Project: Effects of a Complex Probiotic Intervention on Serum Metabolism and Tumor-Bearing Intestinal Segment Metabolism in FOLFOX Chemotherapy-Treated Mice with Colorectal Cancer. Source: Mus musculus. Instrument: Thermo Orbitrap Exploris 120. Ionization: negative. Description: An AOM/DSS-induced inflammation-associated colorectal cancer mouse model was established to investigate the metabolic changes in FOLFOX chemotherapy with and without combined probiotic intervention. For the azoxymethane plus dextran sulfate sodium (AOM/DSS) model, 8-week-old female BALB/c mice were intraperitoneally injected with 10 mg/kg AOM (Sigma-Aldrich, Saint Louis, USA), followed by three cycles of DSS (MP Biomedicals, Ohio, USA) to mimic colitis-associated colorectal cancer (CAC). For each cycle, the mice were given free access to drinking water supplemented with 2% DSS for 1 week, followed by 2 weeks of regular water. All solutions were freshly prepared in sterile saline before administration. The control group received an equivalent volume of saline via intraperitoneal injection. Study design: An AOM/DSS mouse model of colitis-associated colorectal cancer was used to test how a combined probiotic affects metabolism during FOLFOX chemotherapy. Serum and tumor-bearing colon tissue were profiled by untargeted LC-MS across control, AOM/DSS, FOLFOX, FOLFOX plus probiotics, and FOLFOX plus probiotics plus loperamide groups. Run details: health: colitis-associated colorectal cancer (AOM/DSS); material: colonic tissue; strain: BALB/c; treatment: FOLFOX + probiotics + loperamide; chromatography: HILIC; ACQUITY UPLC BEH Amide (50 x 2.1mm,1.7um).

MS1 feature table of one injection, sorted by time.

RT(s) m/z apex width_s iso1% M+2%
247 136.964 3.8e5 3 - -
247 319.042 1.7e5 3 - -
247 303.082 8.2e5 3 - -
247 326.978 3.5e5 6 - -
247 154.975 3.5e5 3 - -
247 399.008 3.4e5 5 - -
247 306.075 3.4e5 23 - -
247 588.104 3.0e5 4 23 -
247 335.042 2.1e5 3 - -
247 216.135 2.0e5 4 - -
247 282.557 1.9e5 3 - -
247 306.988 1.7e5 6 - -
247 214.011 1.7e5 6 - -
247 308.977 1.6e5 3 - -
247 328.936 1.4e5 6 - -
247 360.034 1.4e5 3 - -
247 283.028 1.4e5 21 - -
248 228.975 6.1e5 6 - -
248 225.062 6.1e5 3 - -
248 311.014 5.4e5 8 7 -
248 313.003 5.1e5 22 - -
248 319.006 4.1e5 7 - -
248 210.991 3.8e5 3 - -
248 642.155 3.4e5 3 - -
248 236.987 2.8e5 14 - -
248 210.028 2.0e5 3 - -
248 459.031 1.9e5 6 - -
248 348.959 1.9e5 7 - -
248 368.998 1.8e5 4 - -
248 242.006 1.7e5 5 - -
248 216.957 1.7e5 6 - -
248 390.980 1.6e5 15 - -
248 246.986 1.6e5 6 - -
249 138.980 1.7e6 6 - -
249 429.054 1.6e6 3 - -
249 604.208 1.2e6 4 28 6
249 459.064 1.1e6 3 - -
249 312.058 6.6e5 4 11 -
249 291.082 5.7e5 3 - -
249 519.085 5.6e5 2 - -
249 607.182 4.5e5 6 26 -
249 260.040 3.9e5 3 - -
249 443.139 3.4e5 4 - -
249 323.028 3.3e5 6 - -
249 634.182 3.1e5 7 28 -
249 115.003 3.0e5 25 - -
249 298.069 2.7e5 4 - -
249 211.001 2.6e5 6 - -
249 544.187 2.4e5 3 28 -
249 329.029 2.3e5 4 - -
249 318.071 1.7e5 3 - -
249 525.142 1.5e5 3 - -
249 246.061 1.5e6 3 - -
249 228.051 8.1e5 3 - -
249 453.074 3.1e5 3 - -
249 362.050 2.8e5 4 - -
249 388.992 1.8e5 3 - -
249 313.989 1.8e5 9 - -
249 547.119 1.5e5 3 - -
250 337.081 1.2e6 3 12 -
250 218.030 4.9e5 3 - -
250 236.023 4.4e5 4 11 -
250 147.029 3.4e5 23 - -
250 298.042 2.0e5 3 - -
250 359.063 2.0e5 3 - -
250 326.988 1.5e5 9 - -
250 174.040 1.4e5 3 - -
251 257.006 4.4e5 13 - -
251 175.024 3.7e5 4 - -
251 445.052 2.7e5 3 - -
251 382.051 2.5e5 6 - -
251 226.011 1.7e5 8 - -
251 243.038 1.7e5 6 - -
251 390.043 1.4e5 6 - -
251 446.069 8.4e5 3 - -
251 354.060 7.1e5 3 - -
251 282.975 6.7e5 17 - -
251 244.022 5.1e5 6 - -
251 235.008 2.2e5 19 - -
251 652.080 2.0e5 3 - -
251 228.027 1.8e5 8 - -
251 426.160 1.7e5 4 - -
252 210.972 1.6e6 18 - -
252 347.039 8.5e5 6 13 -
252 254.015 6.9e5 13 7 -
252 199.001 4.6e5 8 - -
252 132.995 3.8e5 19 - -
252 243.027 2.0e5 4 - -
252 250.038 2.0e5 4 - -
252 369.020 1.4e5 6 - -
253 146.045 6.2e5 6 - -
253 190.035 4.3e5 4 - -
253 235.953 3.5e5 10 - -
253 629.133 3.2e5 3 - -
253 272.882 2.3e5 15 - -
253 625.159 2.2e5 5 33 -
253 143.991 1.9e5 19 - -
254 194.905 1.0e6 17 - -
254 270.938 7.6e5 19 - -
254 204.014 6.1e5 3 - -
